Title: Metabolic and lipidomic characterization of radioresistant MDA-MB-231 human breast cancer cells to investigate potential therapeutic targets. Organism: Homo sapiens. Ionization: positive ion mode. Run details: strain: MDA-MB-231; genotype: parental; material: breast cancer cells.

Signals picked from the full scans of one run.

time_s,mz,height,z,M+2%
74,608.6,3.2e4,-,-
74,833.0,3.1e4,-,-
74,768.5,2.9e4,-,-
74,684.1,2.4e4,1,-
74,1034.4,2.4e4,-,-
74,718.7,2.0e4,-,-
74,896.8,1.8e4,-,-
74,816.6,3.0e4,-,-
74,762.5,2.9e4,1,-
74,1008.9,2.8e4,-,-
74,564.3,2.3e4,-,-
74,1026.5,1.8e4,-,-
74,836.0,1.7e4,-,-
75,627.0,2.8e4,1,-
75,775.1,2.7e4,-,-
75,799.4,2.6e4,-,-
75,687.2,2.2e4,-,-
75,1042.6,1.8e4,-,-
75,639.4,1.8e4,-,-
75,721.0,2.9e4,-,-
75,734.8,2.9e4,-,-
75,985.2,2.7e4,-,-
75,643.0,2.1e4,-,-
75,806.7,1.9e4,-,-
75,1054.2,1.8e4,-,-
75,1014.1,3.0e4,-,-
75,625.3,2.5e4,-,-
75,1036.2,2.5e4,-,-
75,783.7,2.1e4,-,-
75,1028.8,1.7e4,-,-
75,823.2,2.2e4,-,-
75,615.5,2.0e4,-,-
75,830.7,1.9e4,-,-
75,1041.2,1.7e4,-,-
75,1071.5,3.1e4,-,-
75,532.2,2.7e4,-,-
75,718.5,2.3e4,-,-
75,783.2,2.2e4,-,-
75,797.0,2.1e4,-,-
75,1034.7,2.1e4,-,-
75,835.2,2.0e4,-,-
75,594.3,2.6e4,-,-
75,774.7,2.4e4,-,-
75,808.5,2.2e4,-,-
75,796.4,2.0e4,-,-
75,986.7,1.9e4,-,-
75,719.4,1.8e4,-,-
75,706.2,1.7e4,-,-
75,677.1,1.7e4,-,-
75,611.9,2.9e4,-,-
75,624.1,2.2e4,-,-
75,833.8,2.1e4,-,-
75,821.9,2.1e4,-,-
75,806.1,2.0e4,-,-
75,843.0,2.0e4,-,-
75,592.1,1.8e4,-,-
75,707.5,1.7e4,-,-
75,746.6,3.2e4,-,-
75,896.0,2.4e4,1,-
75,615.2,2.3e4,-,-
75,735.6,2.3e4,-,-
75,774.6,2.2e4,-,-
75,577.5,2.2e4,-,-
75,630.9,2.0e4,-,-
75,1058.7,1.8e4,-,-
75,614.1,1.8e4,-,-
75,944.1,1.7e4,1,-
75,1130.6,1.7e4,-,-
76,1072.0,1.9e4,1,-
76,642.9,1.8e4,-,-
76,772.6,2.7e4,-,-
76,626.7,2.6e4,-,-
76,815.3,2.3e4,-,-
76,795.8,2.1e4,-,-
76,772.7,2.1e4,-,-
76,632.8,1.9e4,-,-
76,823.9,1.9e4,-,-
76,639.7,1.8e4,-,-
76,1036.0,2.7e4,-,-
76,504.7,2.1e4,-,-
76,703.6,2.1e4,-,-
76,597.0,2.0e4,-,-
76,750.4,1.9e4,-,-
76,984.8,1.7e4,-,-
76,609.6,2.9e4,-,-
76,832.9,2.7e4,-,-
76,791.2,2.2e4,-,-
76,680.0,2.2e4,-,-
76,617.2,1.8e4,-,-
76,777.2,1.7e4,-,-
76,627.7,1.7e4,-,-
76,811.8,1.7e4,-,-
76,762.0,3.5e4,-,-
76,591.7,2.4e4,-,-
76,575.9,2.2e4,-,-
76,591.0,2.2e4,-,-
76,537.2,1.8e4,-,-
76,770.5,1.8e4,-,-
76,833.3,2.7e4,-,-
76,783.7,2.3e4,-,-
